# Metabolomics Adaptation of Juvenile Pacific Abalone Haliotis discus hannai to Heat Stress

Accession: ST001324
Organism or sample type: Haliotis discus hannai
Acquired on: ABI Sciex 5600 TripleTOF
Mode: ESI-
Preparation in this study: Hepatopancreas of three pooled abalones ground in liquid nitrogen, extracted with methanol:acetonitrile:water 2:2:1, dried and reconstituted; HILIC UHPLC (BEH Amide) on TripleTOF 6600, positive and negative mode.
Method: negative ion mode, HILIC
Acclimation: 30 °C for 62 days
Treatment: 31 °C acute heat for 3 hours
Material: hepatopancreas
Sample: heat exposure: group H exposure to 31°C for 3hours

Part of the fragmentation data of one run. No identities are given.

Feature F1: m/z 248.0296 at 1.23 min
- [42.001, 8]
- [46.996, 8]
- [57.976, 8]
- [61.988, 8]
- [72.990, 8]
- [79.956, 24]
- [80.967, 100]
- [89.966, 4]
- [94.982, 13]
- [99.925, 4]
- [106.982, 4]
- [119.974, 13]
- [122.972, 17]
- [123.981, 8]
- [139.018, 4]
- [166.044, 13]
- [184.003, 17]
- [212.013, 8]

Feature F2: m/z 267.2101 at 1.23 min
- [46.996, 3]
- [59.012, 5]
- [61.988, 50]
- [64.972, 3]
- [79.956, 49]
- [94.983, 16]
- [96.962, 5]
- [98.955, 3]
- [122.975, 100]
- [124.011, 3]
- [183.996, 3]

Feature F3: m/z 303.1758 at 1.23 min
- [59.012, 60]
- [61.992, 40]
- [79.960, 40]
- [80.965, 100]
- [83.049, 60]
- [97.038, 20]
- [99.008, 60]
- [110.996, 20]
- [112.999, 40]
- [116.035, 40]
- [122.978, 100]
- [124.006, 40]
- [125.038, 60]
- [129.059, 60]
- [140.985, 60]
- [175.120, 40]
- [178.072, 40]
- [276.098, 40]

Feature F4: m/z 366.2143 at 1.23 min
- [59.017, 33]
- [61.989, 33]
- [79.956, 67]
- [80.965, 67]
- [94.031, 33]
- [122.975, 100]
- [124.011, 100]
- [125.039, 33]
- [139.048, 67]
- [151.996, 33]
- [155.068, 33]
- [156.042, 33]
- [166.073, 33]
- [196.022, 33]
- [218.013, 67]
- [219.997, 33]
- [242.047, 67]
- [275.120, 67]

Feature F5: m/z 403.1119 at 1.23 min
- [79.956, 23]
- [99.009, 23]
- [122.974, 35]
- [129.021, 23]
- [147.015, 23]
- [180.031, 23]
- [194.018, 46]
- [208.066, 23]
- [229.011, 23]
- [243.029, 23]
- [255.230, 100]
- [256.005, 23]
- [257.005, 46]
- [258.011, 23]
- [269.003, 35]
- [271.026, 35]
- [366.196, 35]
- [376.145, 35]

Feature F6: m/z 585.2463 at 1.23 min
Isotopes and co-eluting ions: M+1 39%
- [75.011, 2]
- [481.198, 19]
- [482.213, 2]
- [509.197, 100]
- [525.185, 2]
- [541.215, 10]

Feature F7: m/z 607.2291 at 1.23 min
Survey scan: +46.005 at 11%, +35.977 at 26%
- [122.975, 11]
- [243.018, 3]
- [454.210, 3]
- [481.204, 34]
- [482.210, 3]
- [487.241, 3]
- [509.193, 100]
- [511.241, 3]
- [525.205, 3]
- [531.176, 15]
- [541.215, 17]
- [547.234, 3]
- [553.154, 3]
- [571.213, 3]
- [585.217, 11]

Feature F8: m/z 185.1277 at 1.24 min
- [40.021, 43]
- [41.004, 100]
- [42.000, 50]
- [45.002, 43]
- [55.019, 43]
- [57.035, 43]
- [58.033, 43]
- [61.989, 50]
- [67.033, 43]
- [70.009, 50]
- [79.960, 100]
- [80.969, 43]
- [81.957, 43]
- [90.010, 50]
- [94.978, 50]
- [96.963, 100]
- [122.980, 50]
- [144.956, 50]

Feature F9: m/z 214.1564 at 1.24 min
- [41.998, 100]
- [45.996, 43]
- [57.976, 50]
- [59.013, 43]
- [61.990, 100]
- [81.036, 50]
- [81.960, 50]
- [83.053, 50]
- [96.963, 50]
- [113.021, 50]
- [116.021, 50]
- [124.978, 50]
- [128.003, 100]
- [134.012, 100]
- [141.013, 100]
- [170.151, 50]
- [186.031, 50]
- [214.158, 50]

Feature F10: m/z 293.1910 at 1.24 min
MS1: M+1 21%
- [41.999, 8]
- [59.016, 8]
- [61.989, 8]
- [78.921, 8]
- [79.958, 12]
- [80.967, 8]
- [94.979, 16]
- [96.962, 16]
- [99.007, 12]
- [113.038, 16]
- [114.018, 8]
- [121.033, 8]
- [122.972, 71]
- [144.030, 12]
- [208.070, 22]
- [220.147, 100]
- [221.153, 84]
- [236.110, 26]

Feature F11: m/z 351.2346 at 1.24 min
- [59.016, 33]
- [61.988, 55]
- [79.956, 33]
- [80.967, 33]
- [83.048, 22]
- [94.978, 22]
- [96.959, 33]
- [119.977, 22]
- [122.977, 100]
- [124.003, 22]
- [127.078, 33]
- [137.098, 22]
- [155.108, 22]
- [157.082, 22]
- [184.981, 33]
- [191.109, 22]
- [195.147, 22]
- [255.239, 55]

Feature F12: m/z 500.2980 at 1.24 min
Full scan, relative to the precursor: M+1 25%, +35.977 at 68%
- [61.989, 7]
- [78.922, 4]
- [96.953, 4]
- [100.010, 4]
- [115.052, 7]
- [116.924, 7]
- [122.972, 15]
- [187.108, 7]
- [234.018, 7]
- [281.150, 11]
- [299.176, 66]
- [300.188, 7]
- [371.225, 11]
- [396.226, 11]
- [400.146, 7]
- [438.237, 11]
- [468.256, 7]
- [470.256, 100]

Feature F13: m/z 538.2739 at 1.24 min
- [80.966, 9]
- [122.977, 9]
- [135.983, 4]
- [169.062, 4]
- [243.018, 4]
- [295.024, 4]
- [299.176, 13]
- [327.212, 4]
- [438.240, 4]
- [458.097, 4]
- [468.222, 4]
- [469.452, 4]
- [470.256, 100]
- [472.269, 13]
- [482.244, 4]
- [492.213, 4]
- [500.039, 4]
- [500.265, 4]

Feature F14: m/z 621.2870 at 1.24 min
- [119.980, 100]
- [122.974, 39]
- [147.019, 13]
- [309.081, 13]
- [470.256, 39]
- [473.183, 13]
- [481.198, 26]
- [500.256, 13]
- [509.216, 52]
- [538.247, 13]
- [541.228, 26]
- [541.343, 13]
- [544.145, 13]
- [545.191, 13]
- [553.184, 13]
- [561.192, 13]
- [577.221, 26]
- [585.216, 52]

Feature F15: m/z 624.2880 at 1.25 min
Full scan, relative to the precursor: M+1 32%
- [79.960, 3]
- [94.979, 4]
- [122.977, 100]
- [464.226, 3]
- [510.199, 3]
- [520.250, 3]

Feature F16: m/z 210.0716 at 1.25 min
- [61.989, 100]
- [79.955, 6]
- [81.953, 19]
- [82.961, 3]
- [108.975, 3]

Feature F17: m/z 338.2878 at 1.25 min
- [59.012, 28]
- [74.025, 84]
- [79.956, 42]
- [80.962, 28]
- [94.979, 14]
- [96.960, 14]
- [99.007, 42]
- [101.012, 14]
- [122.972, 42]
- [124.006, 42]
- [135.031, 42]
- [150.026, 42]
- [194.014, 42]
- [205.030, 28]
- [278.048, 28]
- [280.063, 28]
- [297.152, 42]
- [320.229, 100]

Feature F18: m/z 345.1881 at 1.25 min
- [59.014, 67]
- [79.954, 33]
- [80.965, 100]
- [96.960, 33]
- [107.052, 67]
- [112.933, 33]
- [113.091, 33]
- [119.043, 33]
- [122.977, 100]
- [124.012, 100]
- [125.022, 33]
- [135.999, 33]
- [146.034, 33]
- [149.067, 33]
- [180.045, 67]
- [273.107, 67]
- [301.082, 67]
- [318.102, 67]

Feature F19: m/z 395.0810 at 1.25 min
- [41.998, 21]
- [59.014, 10]
- [61.992, 21]
- [78.962, 10]
- [79.959, 21]
- [80.965, 21]
- [94.978, 21]
- [96.959, 10]
- [99.008, 21]
- [110.982, 10]
- [116.927, 10]
- [122.978, 100]
- [124.009, 21]
- [125.016, 10]
- [149.986, 21]
- [153.983, 21]
- [163.036, 21]
- [205.018, 51]

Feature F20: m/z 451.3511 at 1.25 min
- [59.016, 6]
- [61.988, 6]
- [87.043, 11]
- [94.977, 6]
- [99.004, 6]
- [120.057, 6]
- [122.974, 17]
- [123.984, 6]
- [163.039, 6]
- [169.069, 11]
- [211.117, 17]
- [234.021, 11]
- [282.129, 100]
- [364.181, 11]
- [371.220, 11]
- [390.179, 29]
- [395.058, 17]
- [434.166, 42]

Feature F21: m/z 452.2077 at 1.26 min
- [61.988, 25]
- [80.967, 25]
- [89.026, 50]
- [96.960, 25]
- [119.975, 25]
- [122.977, 50]
- [124.010, 25]
- [202.999, 50]
- [208.063, 50]
- [282.129, 75]
- [283.126, 100]
- [303.232, 50]
- [304.231, 50]
- [390.179, 75]
- [391.185, 50]
- [434.034, 50]
- [434.172, 100]
- [435.162, 75]

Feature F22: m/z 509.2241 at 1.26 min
- [59.012, 7]
- [61.990, 7]
- [79.959, 7]
- [80.965, 7]
- [119.973, 4]
- [122.977, 100]
- [135.006, 4]
- [153.988, 4]
- [164.004, 4]
- [209.056, 4]
- [224.965, 4]
- [232.023, 4]
- [234.021, 4]
- [243.025, 7]
- [245.018, 4]
- [260.044, 4]
- [283.107, 4]
- [452.328, 7]

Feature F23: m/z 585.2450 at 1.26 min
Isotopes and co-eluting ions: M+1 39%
- [481.201, 23]
- [482.207, 2]
- [509.200, 100]
- [541.222, 11]

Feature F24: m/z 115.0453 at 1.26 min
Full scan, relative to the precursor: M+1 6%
- [40.008, 12]
- [41.008, 14]
- [42.000, 28]
- [43.023, 42]
- [44.015, 12]
- [44.999, 28]
- [47.001, 12]
- [53.008, 12]
- [81.953, 28]
- [97.929, 100]

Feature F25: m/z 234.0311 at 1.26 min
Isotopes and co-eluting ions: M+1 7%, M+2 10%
- [41.998, 6]
- [79.955, 3]
- [80.966, 100]
- [124.043, 3]
- [125.035, 3]
- [126.033, 13]
- [133.994, 11]
- [152.043, 4]

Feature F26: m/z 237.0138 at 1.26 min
- [41.999, 5]
- [46.999, 4]
- [59.013, 29]
- [71.014, 4]
- [79.959, 27]
- [80.967, 36]
- [87.008, 4]
- [89.026, 29]
- [93.036, 5]
- [95.025, 4]
- [96.048, 5]
- [96.962, 4]
- [106.980, 4]
- [111.982, 4]
- [124.007, 100]
- [126.036, 4]
- [150.023, 9]
- [175.999, 13]

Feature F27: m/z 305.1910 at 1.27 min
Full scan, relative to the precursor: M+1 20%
- [59.014, 86]
- [61.988, 34]
- [71.051, 34]
- [78.914, 34]
- [79.956, 52]
- [81.034, 34]
- [92.059, 34]
- [94.984, 34]
- [99.012, 52]
- [109.066, 86]
- [111.052, 52]
- [121.067, 34]
- [122.972, 100]
- [124.006, 34]
- [127.072, 34]
- [136.009, 34]
- [157.128, 52]
- [249.149, 69]

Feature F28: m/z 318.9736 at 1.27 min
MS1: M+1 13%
- [61.990, 3]
- [79.956, 4]
- [80.916, 8]
- [122.974, 4]
- [124.006, 28]
- [237.001, 11]
- [239.000, 100]

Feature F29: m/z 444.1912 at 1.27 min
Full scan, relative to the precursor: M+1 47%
- [61.987, 18]
- [79.958, 18]
- [80.965, 18]
- [94.989, 9]
- [96.958, 9]
- [121.989, 9]
- [122.977, 37]
- [124.011, 18]
- [124.972, 9]
- [147.010, 18]
- [150.024, 9]
- [207.092, 9]
- [208.058, 9]
- [209.095, 9]
- [248.081, 9]
- [288.044, 18]
- [290.066, 66]
- [366.199, 100]

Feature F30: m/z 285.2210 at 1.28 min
- [41.998, 7]
- [59.013, 97]
- [61.986, 11]
- [79.959, 11]
- [80.967, 15]
- [85.033, 7]
- [94.978, 7]
- [96.962, 100]
- [99.010, 11]
- [122.977, 26]
- [124.011, 11]
- [138.972, 15]
- [201.023, 11]
- [225.011, 15]
- [225.163, 24]
- [243.021, 15]
- [257.005, 50]
- [267.119, 11]

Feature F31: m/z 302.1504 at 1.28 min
- [41.997, 10]
- [78.919, 15]
- [79.960, 15]
- [80.966, 51]
- [82.961, 10]
- [96.965, 15]
- [98.025, 21]
- [106.982, 10]
- [112.045, 10]
- [122.974, 21]
- [124.006, 15]
- [141.069, 10]
- [164.107, 15]
- [177.063, 100]
- [244.067, 36]
- [258.051, 10]
- [275.092, 10]
- [285.057, 10]

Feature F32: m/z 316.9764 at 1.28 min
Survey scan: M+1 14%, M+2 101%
- [59.014, 2]
- [78.921, 4]
- [79.956, 2]
- [80.964, 4]
- [95.978, 2]
- [99.008, 5]
- [115.038, 2]
- [122.974, 2]
- [236.999, 100]

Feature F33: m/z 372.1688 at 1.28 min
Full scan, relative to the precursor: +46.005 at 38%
- [59.015, 11]
- [61.988, 22]
- [79.956, 33]
- [80.965, 33]
- [94.978, 11]
- [119.017, 11]
- [119.977, 22]
- [122.972, 22]
- [124.007, 100]
- [124.967, 11]
- [139.984, 11]
- [140.990, 11]
- [155.073, 11]
- [176.040, 11]
- [208.066, 22]
- [237.001, 56]
- [316.956, 44]
- [372.163, 44]

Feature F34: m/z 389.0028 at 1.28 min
- [59.016, 3]
- [61.990, 3]
- [79.963, 3]
- [80.970, 3]
- [81.957, 3]
- [91.057, 3]
- [96.961, 14]
- [101.021, 3]
- [106.978, 3]
- [113.999, 3]
- [116.933, 3]
- [122.974, 10]
- [124.014, 7]
- [152.042, 7]
- [241.180, 7]
- [243.016, 100]
- [353.230, 7]
- [362.160, 7]

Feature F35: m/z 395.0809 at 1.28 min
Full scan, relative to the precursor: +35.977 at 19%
- [59.014, 9]
- [61.990, 9]
- [64.972, 5]
- [79.959, 14]
- [80.967, 5]
- [94.984, 9]
- [96.958, 9]
- [99.000, 5]
- [106.985, 5]
- [122.977, 100]
- [124.009, 14]
- [153.982, 5]
- [163.039, 5]
- [165.034, 5]
- [188.055, 5]
- [194.016, 9]
- [197.094, 5]
- [205.018, 9]

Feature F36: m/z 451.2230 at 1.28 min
- [59.013, 9]
- [61.988, 18]
- [80.966, 18]
- [99.008, 18]
- [116.930, 18]
- [122.975, 27]
- [151.996, 18]
- [194.005, 18]
- [207.132, 18]
- [211.109, 18]
- [225.153, 18]
- [234.023, 18]
- [255.235, 18]
- [282.127, 100]
- [390.182, 66]
- [395.061, 18]
- [433.312, 18]
- [434.175, 81]

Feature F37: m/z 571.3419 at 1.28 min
- [59.012, 3]
- [116.924, 3]
- [122.977, 6]
- [124.004, 3]
- [124.977, 3]
- [147.005, 3]
- [194.016, 6]
- [208.058, 3]
- [231.996, 3]
- [235.088, 3]
- [243.008, 3]
- [253.098, 12]
- [275.197, 100]
- [282.120, 6]
- [390.185, 6]
- [451.188, 9]
- [451.340, 6]
- [535.220, 6]

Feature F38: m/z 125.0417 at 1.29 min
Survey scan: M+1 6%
- [42.000, 100]
- [79.959, 3]
- [81.954, 73]

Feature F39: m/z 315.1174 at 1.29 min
- [59.014, 40]
- [79.959, 40]
- [80.964, 40]
- [89.028, 20]
- [91.024, 20]
- [92.033, 20]
- [93.970, 40]
- [96.955, 20]
- [99.004, 20]
- [119.981, 40]
- [122.981, 40]
- [124.006, 80]
- [124.973, 40]
- [191.015, 40]
- [255.235, 100]
- [287.096, 60]
- [297.239, 40]
- [313.236, 40]

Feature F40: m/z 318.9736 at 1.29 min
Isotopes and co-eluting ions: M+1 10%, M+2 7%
- [61.989, 5]
- [79.958, 2]
- [80.914, 5]
- [122.975, 3]
- [124.004, 7]
- [201.103, 3]
- [236.999, 4]
- [239.000, 100]

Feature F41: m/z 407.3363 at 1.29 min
- [61.989, 11]
- [79.959, 11]
- [80.966, 22]
- [95.056, 11]
- [96.962, 11]
- [122.975, 33]
- [124.001, 11]
- [127.000, 11]
- [139.038, 85]
- [165.024, 11]
- [175.023, 11]
- [236.104, 22]
- [243.018, 33]
- [245.027, 11]
- [255.228, 22]
- [299.161, 11]
- [306.129, 11]
- [380.173, 100]

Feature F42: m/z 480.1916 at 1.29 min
- [61.988, 4]
- [79.955, 12]
- [94.977, 8]
- [116.928, 4]
- [119.972, 4]
- [122.977, 100]
- [124.012, 4]
- [139.046, 8]
- [140.982, 4]
- [152.999, 4]
- [194.010, 8]
- [208.063, 12]
- [241.003, 8]
- [243.016, 4]
- [316.955, 4]
- [334.012, 4]
- [356.064, 4]
- [375.206, 4]

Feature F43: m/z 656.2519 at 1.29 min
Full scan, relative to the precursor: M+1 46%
- [61.990, 50]
- [122.978, 50]
- [232.036, 50]
- [243.025, 50]
- [283.275, 43]
- [298.059, 43]
- [478.210, 43]
- [488.234, 50]
- [489.281, 43]
- [492.332, 43]
- [494.220, 43]
- [506.280, 50]
- [532.213, 50]
- [550.362, 100]
- [555.205, 50]
- [596.187, 50]
- [599.190, 50]
- [616.202, 50]

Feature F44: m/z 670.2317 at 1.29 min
- [61.990, 50]
- [96.959, 21]
- [99.008, 21]
- [113.000, 50]
- [122.978, 25]
- [194.008, 25]
- [272.063, 25]
- [481.192, 25]
- [509.190, 100]
- [541.209, 50]
- [556.242, 25]
- [585.223, 100]
- [594.240, 25]
- [608.198, 50]
- [610.193, 25]
- [632.297, 25]
- [652.269, 25]
- [656.238, 50]

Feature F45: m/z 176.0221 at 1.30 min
- [41.020, 11]
- [42.000, 9]
- [44.999, 9]
- [48.993, 9]
- [59.018, 11]
- [61.974, 9]
- [66.002, 9]
- [68.025, 100]
- [70.000, 9]
- [75.010, 9]
- [79.964, 32]
- [80.969, 62]
- [81.957, 9]
- [104.049, 21]
- [106.986, 21]
- [116.942, 11]
- [132.052, 21]
- [134.002, 11]

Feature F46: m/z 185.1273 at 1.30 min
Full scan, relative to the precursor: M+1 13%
- [42.001, 100]
- [45.003, 29]
- [45.991, 29]
- [46.997, 29]
- [52.018, 29]
- [55.017, 29]
- [57.035, 29]
- [58.029, 29]
- [59.013, 29]
- [61.989, 29]
- [70.036, 29]
- [72.995, 67]
- [79.951, 33]
- [89.025, 67]
- [94.981, 33]
- [96.962, 33]
- [122.967, 33]
- [148.973, 33]

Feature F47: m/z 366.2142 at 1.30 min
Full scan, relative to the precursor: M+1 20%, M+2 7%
- [59.012, 3]
- [61.989, 6]
- [79.958, 6]
- [80.965, 9]
- [85.028, 3]
- [88.040, 9]
- [99.000, 3]
- [106.983, 9]
- [116.053, 3]
- [122.975, 9]
- [124.007, 100]
- [135.989, 3]
- [150.024, 6]
- [152.005, 53]
- [174.052, 3]
- [186.054, 3]
- [190.045, 3]
- [282.249, 6]

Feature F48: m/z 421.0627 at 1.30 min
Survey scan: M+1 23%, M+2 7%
- [59.017, 12]
- [80.966, 25]
- [122.975, 19]
- [135.034, 25]
- [202.997, 19]
- [213.020, 19]
- [241.012, 56]
- [243.029, 25]
- [257.012, 31]
- [259.023, 25]
- [275.024, 31]
- [284.999, 97]
- [297.024, 19]
- [303.014, 19]
- [366.198, 100]
- [375.045, 19]
- [393.044, 19]
- [403.030, 19]

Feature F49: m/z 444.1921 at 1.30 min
- [61.990, 38]
- [79.958, 38]
- [80.967, 38]
- [96.965, 19]
- [121.991, 19]
- [122.978, 38]
- [124.011, 58]
- [147.012, 19]
- [149.995, 19]
- [185.015, 19]
- [204.023, 19]
- [235.026, 19]
- [241.014, 38]
- [243.021, 19]
- [247.020, 19]
- [248.057, 19]
- [255.226, 19]
- [290.070, 100]

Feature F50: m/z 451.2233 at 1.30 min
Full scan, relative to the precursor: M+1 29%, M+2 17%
- [99.008, 4]
- [121.972, 4]
- [122.977, 16]
- [194.010, 8]
- [195.022, 8]
- [211.115, 12]
- [255.233, 16]
- [282.120, 100]
- [290.073, 8]
- [315.092, 8]
- [318.137, 8]
- [364.214, 8]
- [367.267, 8]
- [390.182, 41]
- [407.219, 8]
- [433.326, 8]
- [434.166, 54]
- [444.176, 8]

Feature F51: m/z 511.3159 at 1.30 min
- [59.014, 10]
- [79.955, 5]
- [80.967, 10]
- [89.028, 5]
- [122.975, 35]
- [123.979, 5]
- [124.975, 5]
- [153.985, 5]
- [159.020, 5]
- [161.029, 5]
- [194.006, 5]
- [208.063, 10]
- [253.104, 25]
- [255.244, 10]
- [275.199, 100]
- [282.120, 15]
- [390.179, 10]
- [451.325, 49]

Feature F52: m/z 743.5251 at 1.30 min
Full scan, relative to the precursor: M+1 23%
- [94.978, 29]
- [119.084, 29]
- [122.974, 33]
- [148.012, 29]
- [178.016, 29]
- [191.009, 29]
- [208.055, 29]
- [209.111, 29]
- [220.984, 29]
- [255.230, 100]
- [275.204, 100]
- [277.220, 33]
- [388.034, 33]
- [388.987, 33]
- [413.196, 33]
- [451.334, 33]
- [511.200, 33]
- [579.181, 33]

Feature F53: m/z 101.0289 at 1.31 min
- [42.004, 100]
- [45.001, 86]
- [55.025, 100]
- [57.995, 100]
- [72.026, 86]
- [83.957, 86]
- [84.950, 86]

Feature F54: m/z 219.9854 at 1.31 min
- [41.998, 20]
- [46.998, 40]
- [55.006, 20]
- [59.011, 20]
- [61.985, 20]
- [71.010, 20]
- [79.958, 80]
- [80.964, 60]
- [81.953, 40]
- [82.961, 20]
- [99.008, 80]
- [100.930, 20]
- [104.047, 20]
- [106.977, 20]
- [111.990, 40]
- [119.974, 20]
- [148.051, 40]
- [205.123, 100]

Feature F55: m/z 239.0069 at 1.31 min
- [59.012, 14]
- [69.032, 14]
- [73.027, 14]
- [74.991, 36]
- [78.917, 14]
- [80.965, 22]
- [81.954, 14]
- [89.024, 14]
- [91.022, 14]
- [94.981, 14]
- [124.006, 22]
- [126.004, 22]
- [150.026, 14]
- [176.004, 14]
- [177.995, 22]
- [207.039, 29]
- [208.062, 14]
- [223.030, 100]

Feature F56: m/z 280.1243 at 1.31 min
- [61.989, 33]
- [79.958, 82]
- [80.966, 82]
- [82.038, 16]
- [87.001, 16]
- [96.977, 16]
- [99.009, 33]
- [106.982, 49]
- [121.038, 33]
- [122.972, 16]
- [124.009, 66]
- [126.001, 16]
- [164.056, 49]
- [166.015, 33]
- [172.076, 100]
- [178.027, 33]
- [250.108, 66]
- [265.053, 33]

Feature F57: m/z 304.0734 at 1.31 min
- [42.000, 7]
- [61.989, 21]
- [79.958, 28]
- [80.917, 28]
- [83.016, 7]
- [84.049, 7]
- [91.056, 100]
- [97.006, 21]
- [122.975, 21]
- [124.015, 14]
- [140.012, 14]
- [163.045, 54]
- [177.066, 14]
- [194.093, 14]
- [199.054, 14]
- [202.019, 21]
- [212.107, 14]
- [277.051, 14]

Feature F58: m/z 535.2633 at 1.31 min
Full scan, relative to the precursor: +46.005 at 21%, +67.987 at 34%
- [61.992, 2]
- [122.983, 5]
- [147.015, 5]
- [163.032, 2]
- [208.070, 2]
- [236.992, 2]
- [243.021, 9]
- [288.018, 2]
- [311.175, 2]
- [335.212, 2]
- [448.216, 7]
- [462.209, 7]
- [463.222, 7]
- [476.224, 31]
- [477.252, 5]
- [489.275, 5]
- [490.283, 5]
- [491.248, 100]

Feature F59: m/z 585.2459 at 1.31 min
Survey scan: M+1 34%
- [481.202, 16]
- [482.207, 3]
- [509.197, 100]
- [541.225, 9]

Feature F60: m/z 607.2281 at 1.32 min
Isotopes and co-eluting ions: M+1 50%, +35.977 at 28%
- [481.199, 20]
- [482.207, 3]
- [509.206, 100]
- [511.216, 2]
- [525.192, 3]
- [531.180, 9]
- [541.225, 12]
- [585.210, 9]
